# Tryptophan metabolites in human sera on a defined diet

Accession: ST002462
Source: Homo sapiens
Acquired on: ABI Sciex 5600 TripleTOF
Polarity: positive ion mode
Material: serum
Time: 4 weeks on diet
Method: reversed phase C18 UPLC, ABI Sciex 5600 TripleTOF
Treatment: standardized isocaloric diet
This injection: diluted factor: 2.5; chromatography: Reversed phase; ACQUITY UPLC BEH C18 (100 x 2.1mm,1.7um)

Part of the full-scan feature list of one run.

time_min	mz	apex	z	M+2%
8.36	111.127	2.5e2	-	-
8.36	97.963	2.4e2	-	-
8.36	114.102	2.3e2	-	-
8.36	444.373	2.3e2	-	-
8.36	229.068	2.2e2	-	-
8.36	97.109	2.2e2	-	-
8.36	108.090	2.1e2	-	-
8.36	207.161	1.4e2	-	-
8.36	70.997	1.3e2	-	-
8.36	132.016	7.4e1	-	-
8.36	141.997	6.9e1	-	-
8.40	122.108	5.6e2	1	-
8.40	236.965	3.5e2	-	-
8.40	221.140	3.2e2	-	-
8.40	137.110	3.0e2	-	-
8.40	170.108	2.2e2	-	-
8.40	122.975	2.2e2	-	-
8.40	116.984	2.1e2	-	-
8.40	297.163	1.9e2	-	-
8.40	191.125	1.7e2	-	-
8.40	90.955	1.6e2	-	-
8.40	301.115	1.5e2	-	-
8.40	210.136	1.5e2	-	-
8.40	150.142	1.5e2	-	-
8.40	130.098	1.5e2	-	-
8.40	186.133	1.4e2	-	-
8.40	182.982	1.4e2	-	-
8.40	147.128	1.3e2	-	-
8.40	136.126	1.3e2	-	-
8.40	176.991	1.2e2	-	-
8.40	158.134	1.1e2	-	-
8.40	290.894	1.1e2	-	-
8.40	172.152	1.0e2	-	-
8.40	358.244	9.0e1	-	-
8.40	110.018	8.4e1	-	-
8.40	158.097	7.9e1	-	-
8.43	121.039	1.3e2	-	-
8.47	139.054	1.4e2	-	-
8.47	137.075	1.0e2	-	-
8.47	219.125	8.5e1	-	-
8.51	251.156	4.5e2	-	-
8.51	233.144	1.0e2	-	-
8.51	160.980	9.5e1	-	-
8.59	331.247	7.5e2	1	-
8.63	287.219	5.3e2	-	-
8.63	239.267	8.6e1	-	-
8.66	153.106	7.8e2	-	-
8.66	215.083	5.5e2	-	-
8.66	193.143	5.5e2	-	-
8.66	107.095	5.0e2	-	-
8.66	83.092	3.4e2	-	-
8.66	208.005	3.2e2	-	-
8.66	493.364	2.3e2	-	-
8.70	199.106	2.6e2	-	-
8.70	318.117	2.1e2	-	-
8.70	400.042	2.1e2	-	-
8.70	201.066	1.8e2	-	-
8.70	223.160	1.5e2	-	-
8.70	268.135	1.2e2	-	-
8.70	182.104	9.8e1	-	-
8.74	163.127	1.3e2	-	-
8.74	203.126	8.4e1	-	-
8.78	185.136	8.5e2	-	-
8.78	225.136	5.3e2	-	-
8.78	209.143	1.1e2	-	-
8.78	345.236	1.1e2	-	-
8.82	253.171	9.8e2	-	-
8.82	362.246	7.9e2	-	-
8.82	107.095	5.3e2	-	-
8.82	189.133	5.2e2	-	-
8.82	135.093	4.6e2	-	-
8.82	286.145	3.7e2	-	-
8.89	292.224	5.4e2	-	-
8.89	179.125	2.9e2	-	-
8.89	141.105	9.6e1	-	-
8.89	221.178	9.2e1	-	-
8.89	119.099	7.8e1	-	-
8.89	59.052	7.7e1	-	-
8.89	157.100	6.8e1	-	-
8.93	209.139	9.2e2	-	-
8.93	186.078	9.0e2	-	-
8.93	419.316	6.9e2	1	-
8.93	277.172	6.3e2	-	-
8.93	352.356	6.2e2	1	-
8.93	255.188	5.9e2	-	-
8.93	186.976	5.5e2	-	-
8.93	217.129	5.2e2	-	-
8.93	80.055	5.1e2	-	-
8.93	271.234	4.9e2	-	-
8.93	173.097	4.4e2	-	-
8.93	143.973	4.3e2	-	-
8.93	208.967	4.3e2	-	-
8.93	156.982	4.1e2	-	-
8.93	391.335	4.0e2	1	-
8.93	114.981	4.0e2	-	-
8.93	350.276	3.3e2	-	-
8.93	141.001	3.3e2	-	-
8.93	302.177	3.1e2	-	-
8.93	169.141	2.8e2	-	-
8.93	123.128	2.6e2	-	-
8.93	293.172	2.5e2	-	-
8.93	371.150	2.4e2	-	-
8.93	239.188	2.2e2	-	-
8.93	172.995	2.2e2	-	-
8.93	123.067	2.1e2	-	-
8.93	151.127	2.1e2	-	-
8.93	195.143	1.9e2	-	-
8.93	181.142	1.9e2	-	-
8.93	371.363	1.9e2	-	-
8.93	256.191	1.9e2	-	-
8.93	234.009	1.8e2	-	-
8.93	133.943	1.8e2	-	-
8.93	101.973	1.8e2	-	-
8.93	133.114	1.7e2	-	-
8.93	137.110	1.7e2	-	-
8.93	258.918	1.6e2	-	-
8.93	233.144	1.6e2	-	-
8.93	111.972	1.5e2	-	-
8.93	311.184	1.5e2	-	-
8.93	130.098	1.4e2	-	-
8.93	201.028	1.4e2	-	-
8.93	158.170	1.3e2	-	-
8.93	225.283	1.3e2	-	-
8.93	209.105	1.2e2	-	-
8.93	99.052	1.2e2	-	-
8.93	182.980	1.2e2	-	-
8.93	102.963	1.2e2	-	-
8.93	115.085	1.1e2	-	-
8.93	323.189	1.0e2	-	-
8.93	108.971	9.3e1	-	-
8.93	132.115	8.7e1	-	-
8.93	225.938	8.0e1	-	-
8.93	271.297	7.5e1	-	-
8.93	105.963	6.9e1	-	-
8.97	339.281	2.0e2	-	-
9.01	199.119	3.5e2	-	-
9.01	336.279	2.9e2	-	-
9.01	207.123	2.3e2	-	-
9.01	110.970	1.9e2	-	-
9.01	241.133	1.5e2	-	-
9.01	183.121	1.3e2	-	-
9.01	132.015	1.0e2	-	-
9.01	143.048	9.7e1	-	-
9.01	135.057	9.4e1	-	-
9.01	185.007	8.6e1	-	-
9.01	105.079	7.9e1	-	-
9.01	118.950	6.9e1	-	-
9.05	139.125	1.0e3	-	-
9.05	121.112	3.2e2	-	-
9.05	165.145	3.1e2	-	-
9.05	151.090	2.8e2	-	-
9.05	157.138	2.4e2	-	-
9.05	240.185	2.3e2	-	-
9.05	147.130	2.2e2	-	-
9.05	236.196	1.8e2	-	-
9.05	93.078	1.0e2	-	-
9.09	183.157	8.7e2	1	-
9.09	213.172	4.8e2	-	-
9.09	254.175	2.2e2	-	-
9.09	95.093	2.1e2	-	-
9.09	218.135	1.5e2	-	-
9.09	102.021	1.3e2	-	-
9.09	135.958	1.2e2	-	-
9.09	196.936	1.1e2	-	-
9.09	141.081	1.1e2	-	-
9.09	161.113	1.0e2	-	-
9.09	252.160	9.4e1	-	-
9.09	178.142	8.1e1	-	-
9.09	153.075	6.8e1	-	-
9.16	161.077	1.1e2	-	-
9.16	109.076	9.0e1	-	-
9.16	158.019	8.7e1	-	-
9.20	358.304	6.1e2	-	-
9.20	53.017	4.0e2	-	-
9.20	237.137	3.5e2	-	-
9.20	197.139	3.2e2	-	-
9.20	193.107	1.9e2	-	-
9.20	81.943	1.0e2	-	-
9.20	176.991	9.4e1	-	-
9.24	119.096	7.7e2	-	-
9.24	235.123	4.8e2	-	-
9.24	239.117	4.0e2	-	-
9.24	441.365	3.9e2	-	-
9.24	307.190	3.5e2	-	-
9.24	172.010	2.6e2	-	-
9.24	243.913	2.4e2	-	-
9.24	371.148	2.3e2	-	-
9.24	166.105	2.1e2	-	-
9.24	271.185	2.1e2	-	-
9.24	303.920	2.0e2	-	-
9.24	128.981	2.0e2	-	-
9.24	100.084	1.9e2	-	-
9.24	167.935	1.8e2	-	-
9.24	131.980	1.7e2	-	-
9.24	203.128	1.5e2	-	-
9.24	291.197	1.5e2	-	-
9.24	98.992	1.4e2	-	-
9.24	201.095	1.4e2	-	-
9.24	115.950	1.3e2	-	-
9.24	123.109	1.3e2	-	-
